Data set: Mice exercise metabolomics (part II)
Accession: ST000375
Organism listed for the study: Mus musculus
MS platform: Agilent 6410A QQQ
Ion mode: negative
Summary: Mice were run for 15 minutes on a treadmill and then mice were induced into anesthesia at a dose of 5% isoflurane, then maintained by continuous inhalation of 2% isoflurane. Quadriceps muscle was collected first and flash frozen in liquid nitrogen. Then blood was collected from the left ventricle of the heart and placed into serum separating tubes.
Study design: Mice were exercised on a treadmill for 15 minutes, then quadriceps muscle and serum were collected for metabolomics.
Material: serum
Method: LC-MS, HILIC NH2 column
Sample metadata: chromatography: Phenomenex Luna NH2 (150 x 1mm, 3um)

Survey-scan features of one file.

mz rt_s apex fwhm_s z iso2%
211.937 1498 9.4e2 51 - -
293.899 1498 8.9e2 14 - -
173.085 1498 7.9e2 11 - -
230.920 1499 1.3e3 87 - -
199.810 1499 9.5e2 19 - -
285.104 1500 1.5e3 15 - -
177.049 1500 8.9e2 6 - -
197.813 1501 1.6e3 47 - -
186.976 1501 1.1e3 14 - -
274.884 1501 1.1e3 30 - -
318.892 1501 9.2e2 28 - -
289.912 1501 7.5e2 9 - -
214.922 1502 2.0e3 7 - -
311.913 1502 2.0e3 18 - -
186.979 1502 1.1e3 8 - -
290.909 1502 8.8e2 15 - -
171.142 1502 7.2e2 19 - -
156.951 1503 1.4e3 32 - -
456.835 1503 1.1e3 58 - -
260.926 1504 1.2e3 16 - -
299.826 1504 1.1e3 46 - -
119.033 1505 2.0e3 16 - -
162.843 1506 1.3e3 95 - -
195.815 1506 1.3e3 19 - -
257.825 1506 1.2e3 14 - -
198.957 1506 1.1e3 18 - -
255.827 1506 1.1e3 10 - -
248.049 1506 8.8e2 19 - -
155.950 1507 2.0e3 19 - -
173.081 1508 9.4e2 37 - -
313.915 1509 1.7e3 37 - -
274.889 1509 1.0e3 14 - -
412.830 1509 9.1e2 19 - -
315.911 1509 8.7e2 15 - -
160.845 1510 1.1e3 32 - -
208.078 1511 1.5e3 46 - -
194.940 1511 1.3e3 8 - -
209.071 1511 9.4e2 26 - -
171.145 1511 7.7e2 6 - -
329.928 1512 1.3e3 46 - -
325.027 1512 1.1e3 5 - -
248.053 1512 7.9e2 8 - -
249.045 1514 2.3e3 29 - -
155.954 1514 1.8e3 13 - -
283.270 1514 1.7e3 45 - -
198.962 1514 1.3e3 9 - -
230.923 1514 1.1e3 7 - -
475.849 1514 8.8e2 8 - -
261.061 1515 1.8e3 38 - -
313.911 1515 1.6e3 14 - -
285.053 1515 1.1e3 11 - -
256.241 1516 8.4e2 33 - -
263.060 1517 8.0e2 26 - -
311.913 1518 1.9e3 15 - -
214.917 1518 1.5e3 10 - -
397.866 1518 1.1e3 8 - -
257.822 1518 1.0e3 14 - -
209.069 1518 9.8e2 17 - -
155.950 1519 1.8e3 15 - -
195.038 1519 7.2e2 19 - -
160.849 1520 1.5e3 23 - -
272.887 1520 1.5e3 31 - -
177.047 1520 1.1e3 17 - -
199.812 1520 8.2e2 17 - -
174.067 1520 8.1e2 41 - -
143.113 1520 7.9e2 19 - -
332.922 1521 2.1e3 47 - -
338.903 1521 2.1e3 23 - -
259.925 1521 2.0e3 14 - -
260.922 1521 1.7e3 14 - -
297.828 1521 1.5e3 11 - -
214.920 1522 1.9e3 17 - -
255.825 1522 1.1e3 14 - -
197.811 1523 1.5e3 9 - -
380.910 1523 1.1e3 47 - -
195.813 1524 1.1e3 14 - -
116.967 1524 1.0e3 16 - -
253.023 1524 8.7e2 8 - -
289.914 1525 1.2e3 74 - -
134.900 1525 1.0e3 16 - -
439.879 1525 9.5e2 15 - -
366.895 1526 1.6e3 9 - -
193.062 1526 1.2e3 28 - -
249.047 1528 2.2e3 6 - -
198.961 1528 1.0e3 7 - -
212.935 1528 8.1e2 21 - -
176.054 1529 2.1e3 10 - -
325.025 1529 1.2e3 23 - -
248.979 1529 1.2e3 28 - -
880.024 1529 9.1e2 123 - -
285.106 1530 1.5e3 10 - -
157.131 1530 1.3e3 10 - -
259.929 1531 2.1e3 8 - -
276.936 1531 1.9e3 70 - -
398.869 1531 9.2e2 34 - -
272.891 1532 1.5e3 25 - -
257.827 1532 1.3e3 25 - -
297.832 1532 1.2e3 10 - -
370.872 1533 1.1e3 36 - -
335.911 1534 2.3e3 14 - -
255.830 1534 1.3e3 27 - -
155.954 1535 1.7e3 10 - -
191.025 1535 8.7e2 21 - -
177.042 1535 7.7e2 9 - -
293.898 1535 7.2e2 10 - -
249.044 1536 2.0e3 6 - -
285.103 1537 1.6e3 12 - -
257.823 1538 1.4e3 18 - -
318.891 1538 9.8e2 16 - -
59.017 1538 8.0e2 10 - -
143.110 1539 1.2e3 16 - -
705.996 1539 8.1e2 120 - -
441.873 1539 7.2e2 17 - -
274.886 1540 1.3e3 24 - -
299.823 1540 9.0e2 15 - -
173.080 1540 8.5e2 4 - -
152.942 1540 8.2e2 5 - -
198.960 1541 1.2e3 31 - -
290.910 1541 1.1e3 8 - -
171.143 1541 9.2e2 45 - -
199.809 1541 8.9e2 39 - -
221.846 1541 8.0e2 19 - -
285.052 1542 9.2e2 13 - -
356.996 1542 7.2e2 25 - -
261.061 1543 1.4e3 9 - -
365.895 1543 7.7e2 59 - -
313.914 1544 1.6e3 17 - -
209.073 1544 8.9e2 4 - -
186.977 1545 1.1e3 11 - -
398.866 1545 1.1e3 18 1 -
157.127 1546 1.5e3 36 - -
477.267 1546 7.6e2 44 - -
177.046 1547 8.6e2 16 - -
313.911 1548 1.6e3 16 - -
219.849 1549 1.1e3 40 - -
208.074 1550 1.5e3 29 - -
186.980 1550 1.3e3 30 - -
439.879 1550 9.4e2 31 - -
263.058 1550 7.8e2 18 - -
476.844 1550 7.2e2 35 - -
352.862 1551 9.8e2 33 - -
285.100 1552 1.7e3 10 - -
372.974 1552 7.5e2 33 - -
261.059 1553 1.6e3 15 - -
370.873 1553 1.1e3 31 - -
274.883 1553 1.0e3 21 - -
366.892 1554 1.5e3 60 - -
116.966 1554 1.1e3 42 - -
174.064 1554 8.9e2 39 - -
318.895 1554 8.4e2 11 - -
155.950 1556 1.8e3 26 - -
255.825 1556 1.4e3 11 - -
299.828 1556 1.1e3 8 - -
257.823 1557 1.3e3 10 - -
274.888 1557 1.2e3 15 - -
503.281 1557 8.2e2 7 - -
143.114 1558 1.1e3 8 - -
293.898 1559 9.9e2 26 - -
194.909 1560 1.3e3 8 - -
329.926 1561 1.1e3 32 - -
297.826 1562 1.5e3 45 - -
339.040 1562 8.0e2 30 - -
214.919 1563 2.1e3 56 - -
209.940 1564 2.1e3 13 - -
156.950 1564 1.6e3 47 - -
489.280 1565 7.3e2 37 - -
365.891 1566 7.4e2 12 - -
335.907 1567 2.1e3 30 - -
329.933 1567 9.9e2 7 - -
272.892 1568 1.3e3 17 - -
350.866 1569 7.4e2 8 - -
338.902 1570 1.9e3 42 - -
196.908 1570 1.5e3 20 - -
380.908 1570 1.2e3 57 - -
439.883 1571 9.1e2 9 - -
155.950 1572 1.7e3 16 - -
329.928 1572 1.1e3 21 - -
414.876 1572 1.1e3 24 - -
339.037 1572 9.2e2 21 - -
285.052 1574 9.1e2 5 - -
115.079 1574 8.4e2 53 - -
198.958 1575 1.2e3 22 - -
209.070 1575 1.1e3 9 - -
253.020 1575 9.9e2 15 - -
439.881 1575 8.5e2 19 - -
191.023 1575 8.4e2 16 - -
311.915 1576 2.0e3 62 - -
253.025 1576 1.3e3 33 - -
318.892 1576 1.1e3 21 - -
260.924 1577 1.5e3 35 - -
195.815 1577 1.4e3 57 - -
274.887 1577 1.4e3 18 - -
186.979 1577 1.3e3 33 - -
294.897 1577 8.7e2 23 - -
475.847 1577 7.7e2 35 - -
290.911 1577 7.2e2 19 - -
209.938 1578 1.8e3 16 - -
208.074 1578 1.7e3 12 - -
209.942 1579 2.3e3 18 - -
313.915 1579 1.6e3 50 - -
